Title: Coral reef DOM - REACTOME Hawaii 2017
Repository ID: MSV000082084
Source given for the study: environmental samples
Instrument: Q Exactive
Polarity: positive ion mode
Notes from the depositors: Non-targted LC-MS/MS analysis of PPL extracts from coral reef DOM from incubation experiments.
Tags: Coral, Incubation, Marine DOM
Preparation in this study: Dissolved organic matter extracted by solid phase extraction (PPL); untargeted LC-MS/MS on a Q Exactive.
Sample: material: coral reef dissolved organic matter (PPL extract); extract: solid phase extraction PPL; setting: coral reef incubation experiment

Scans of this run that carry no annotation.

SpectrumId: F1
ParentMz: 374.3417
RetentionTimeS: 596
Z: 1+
mass_to_charge: [85.1012, 91.0542, 114.1278, 261.2209, 282.2786, 356.3314, 374.3416]
height: [2, 25, 2, 1, 19, 2, 100]

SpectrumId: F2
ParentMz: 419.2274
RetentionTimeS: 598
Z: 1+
mass_to_charge: [115.0753, 129.0181, 139.0025, 157.0132, 185.0807, 217.0343]
height: [100, 42, 11, 23, 18, 4]

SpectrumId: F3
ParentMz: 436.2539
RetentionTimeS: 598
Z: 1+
mass_to_charge: [115.0753, 129.0182, 139.0025, 157.0132, 185.0808, 213.0757, 217.0343]
height: [100, 32, 8, 21, 18, 4, 6]

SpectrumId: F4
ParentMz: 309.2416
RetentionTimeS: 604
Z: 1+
mass_to_charge: [79.0544, 81.0700, 85.1013, 93.0699, 95.0491, 95.0855, 97.1012, 99.0804, 107.0854, 109.1012, 113.0962, 119.0856, 121.1011, 125.0960, 133.1010, 135.1169, 151.1118, 161.1330, 165.1275, 259.2057, 277.2157, 309.2410]
height: [9, 16, 9, 17, 9, 15, 11, 18, 16, 12, 10, 10, 12, 14, 8, 9, 15, 8, 20, 8, 100, 72]

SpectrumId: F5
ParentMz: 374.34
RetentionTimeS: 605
mass_to_charge: [81.0700, 83.0856, 84.0810, 85.1013, 91.0542, 95.0855, 109.1011, 239.2369, 268.2982, 282.2789, 356.3311, 374.3415]
height: [2, 3, 3, 3, 21, 5, 4, 41, 3, 6, 8, 100]

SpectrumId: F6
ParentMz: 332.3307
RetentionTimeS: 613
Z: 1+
mass_to_charge: [91.0541, 240.2684, 332.3306]
height: [43, 27, 100]

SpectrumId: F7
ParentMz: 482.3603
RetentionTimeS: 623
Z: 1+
mass_to_charge: [86.0964, 104.1069, 124.9998, 184.0733, 482.3602]
height: [10, 100, 6, 13, 18]

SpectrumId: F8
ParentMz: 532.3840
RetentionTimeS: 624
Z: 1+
mass_to_charge: [87.0440, 89.0597, 93.0698, 104.1068, 121.0648, 133.0859, 135.0804, 145.1216, 147.0805, 149.0959, 165.0909, 177.1120, 191.1061, 209.1168, 233.1900, 277.2154, 315.1796, 321.2409, 403.2324, 447.3487, 515.3578]
height: [10, 100, 5, 7, 43, 70, 4, 4, 12, 5, 28, 22, 5, 15, 31, 42, 7, 12, 36, 9, 32]

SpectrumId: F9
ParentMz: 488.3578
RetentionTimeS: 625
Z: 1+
mass_to_charge: [87.0442, 89.0597, 93.0700, 121.0648, 133.0859, 147.0806, 165.0911, 177.1125, 209.1172, 233.1905, 236.1493, 277.2153, 321.2407, 359.2066, 447.3481, 470.3814, 471.3305]
height: [11, 100, 10, 64, 70, 15, 53, 21, 21, 26, 11, 45, 9, 83, 10, 12, 44]

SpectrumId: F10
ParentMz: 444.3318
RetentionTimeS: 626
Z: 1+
mass_to_charge: [81.0698, 83.0493, 87.0440, 89.0597, 93.0696, 95.0854, 109.1011, 121.0649, 129.0176, 133.0859, 147.0803, 165.0909, 177.1129, 209.1170, 233.1901, 277.2158, 315.1454, 315.1799, 408.3643, 412.3549, 426.4066, 427.3056]
height: [4, 10, 5, 60, 6, 5, 6, 55, 5, 50, 10, 40, 9, 18, 14, 18, 5, 100, 20, 5, 13, 37]

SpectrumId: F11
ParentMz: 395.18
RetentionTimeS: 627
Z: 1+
mass_to_charge: [91.0542, 129.0181, 139.0025, 157.0131, 185.0807, 219.0419]
height: [7, 100, 4, 8, 47, 9]

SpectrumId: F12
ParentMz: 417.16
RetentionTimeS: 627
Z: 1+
mass_to_charge: [83.0856, 84.0889, 129.0181, 157.0128, 185.0800, 267.1193, 271.0772, 325.1237, 327.1409, 381.1884, 417.1639]
height: [16, 5, 6, 4, 3, 4, 3, 3, 29, 52, 100]

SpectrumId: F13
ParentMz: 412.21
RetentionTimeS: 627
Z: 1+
mass_to_charge: [91.0542, 129.0182, 157.0132, 185.0808, 219.0418, 259.1536, 293.1142, 371.1628, 394.3488]
height: [18, 100, 9, 73, 14, 9, 5, 45, 12]

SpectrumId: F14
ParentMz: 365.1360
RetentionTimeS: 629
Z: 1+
mass_to_charge: [81.0701, 93.0696, 95.0856, 105.0698, 107.0853, 109.1017, 111.1175, 119.9689, 121.0643, 121.1011, 133.1016, 137.0962, 157.1026, 189.1274, 252.9197, 319.2232, 365.1337]
height: [5, 5, 17, 8, 5, 7, 5, 4, 5, 5, 6, 5, 6, 5, 5, 5, 100]

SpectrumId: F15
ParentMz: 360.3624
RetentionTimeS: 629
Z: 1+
mass_to_charge: [91.0542, 268.2995, 360.3626]
height: [41, 25, 100]

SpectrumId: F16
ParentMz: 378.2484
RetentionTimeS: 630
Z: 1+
mass_to_charge: [111.0074, 129.0177, 139.0021]
height: [28, 100, 12]

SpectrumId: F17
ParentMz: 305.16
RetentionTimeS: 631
mass_to_charge: [129.0182, 139.0025, 147.0288, 157.0132, 185.0808]
height: [100, 16, 5, 32, 35]

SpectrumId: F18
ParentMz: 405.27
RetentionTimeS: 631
mass_to_charge: [129.0182, 130.0216, 157.0127, 185.0808, 186.0842, 259.1535, 260.1568, 289.1015]
height: [100, 32, 7, 67, 51, 10, 17, 12]

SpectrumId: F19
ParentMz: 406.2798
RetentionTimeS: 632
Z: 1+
mass_to_charge: [129.0182, 157.0133, 185.0808, 259.1536]
height: [97, 8, 100, 35]

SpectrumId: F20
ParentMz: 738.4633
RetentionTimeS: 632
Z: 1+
mass_to_charge: [129.0182, 157.0132, 185.0808, 259.1538, 361.2216, 447.3464]
height: [84, 8, 100, 51, 12, 6]

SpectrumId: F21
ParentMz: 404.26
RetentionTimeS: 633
mass_to_charge: [113.0597, 129.0181, 157.0128, 185.0808, 259.1537, 386.2887]
height: [20, 100, 9, 90, 19, 12]

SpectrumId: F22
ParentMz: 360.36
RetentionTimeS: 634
mass_to_charge: [91.0542, 268.2996, 360.3627]
height: [35, 21, 100]

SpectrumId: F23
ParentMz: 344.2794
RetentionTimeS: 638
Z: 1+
mass_to_charge: [76.0395, 81.0700, 83.0856, 93.0696, 95.0856, 97.1013, 107.0858, 109.1011, 113.0960, 121.1010, 135.1169, 137.1326, 139.0025, 149.1323, 157.0130, 158.0165, 233.2256, 277.2162, 281.2472, 295.2261, 309.2423, 326.2683]
height: [100, 23, 21, 5, 29, 20, 11, 15, 12, 18, 18, 5, 11, 6, 13, 4, 6, 27, 46, 47, 12, 40]

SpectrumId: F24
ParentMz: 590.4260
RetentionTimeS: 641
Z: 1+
mass_to_charge: [85.1013, 87.0440, 89.0597, 95.0855, 109.1009, 121.0647, 133.0860, 135.0803, 147.0803, 149.0960, 163.1117, 165.0913, 173.0960, 177.1124, 191.1066, 197.1888, 209.1172, 247.2061, 291.2314, 447.2618, 447.3474, 573.3968]
height: [23, 14, 100, 15, 7, 31, 76, 58, 15, 19, 18, 16, 17, 16, 7, 13, 59, 15, 38, 11, 14, 16]

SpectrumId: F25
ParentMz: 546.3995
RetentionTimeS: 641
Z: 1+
mass_to_charge: [85.1012, 87.0439, 89.0597, 91.0540, 93.0698, 121.0647, 133.0858, 135.0804, 147.0805, 149.0962, 163.1113, 165.0910, 177.1124, 209.1167, 247.2055, 291.2312, 335.2568, 403.2319, 447.3454, 529.3715]
height: [20, 11, 100, 5, 7, 45, 72, 12, 14, 12, 9, 30, 24, 12, 26, 39, 10, 19, 10, 21]

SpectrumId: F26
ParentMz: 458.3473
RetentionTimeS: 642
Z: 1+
mass_to_charge: [85.1013, 89.0597, 93.0699, 121.0648, 133.0859, 135.0805, 147.0806, 149.0963, 165.0911, 177.1124, 209.1172, 227.1281, 247.2054, 271.1533, 291.2314, 315.1800, 441.3212, 447.3466]
height: [25, 84, 8, 73, 65, 5, 9, 5, 53, 12, 23, 5, 16, 4, 23, 100, 26, 6]

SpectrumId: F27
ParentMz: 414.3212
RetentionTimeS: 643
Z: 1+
mass_to_charge: [85.1013, 89.0597, 93.0699, 121.0648, 133.0860, 147.0805, 165.0911, 177.1120, 183.1019, 209.1170, 247.2058, 271.1536, 291.2316, 397.2954]
height: [21, 50, 9, 66, 24, 7, 45, 6, 4, 13, 6, 100, 7, 10]

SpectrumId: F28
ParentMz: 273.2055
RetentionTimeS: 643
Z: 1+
mass_to_charge: [83.0492, 97.0648, 101.0597, 111.0440, 115.0753, 129.0546, 143.0703, 147.0652, 161.0808]
height: [11, 9, 10, 84, 63, 37, 79, 7, 100]

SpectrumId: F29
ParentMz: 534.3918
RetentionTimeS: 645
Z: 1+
mass_to_charge: [86.0965, 104.1069, 124.9997, 184.0734, 534.3924]
height: [9, 100, 7, 13, 20]

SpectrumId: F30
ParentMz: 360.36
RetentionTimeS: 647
mass_to_charge: [91.0542, 109.1014, 157.0131, 163.0751, 268.2997, 307.2618, 342.3153, 360.3626]
height: [22, 1, 1, 1, 16, 1, 4, 100]
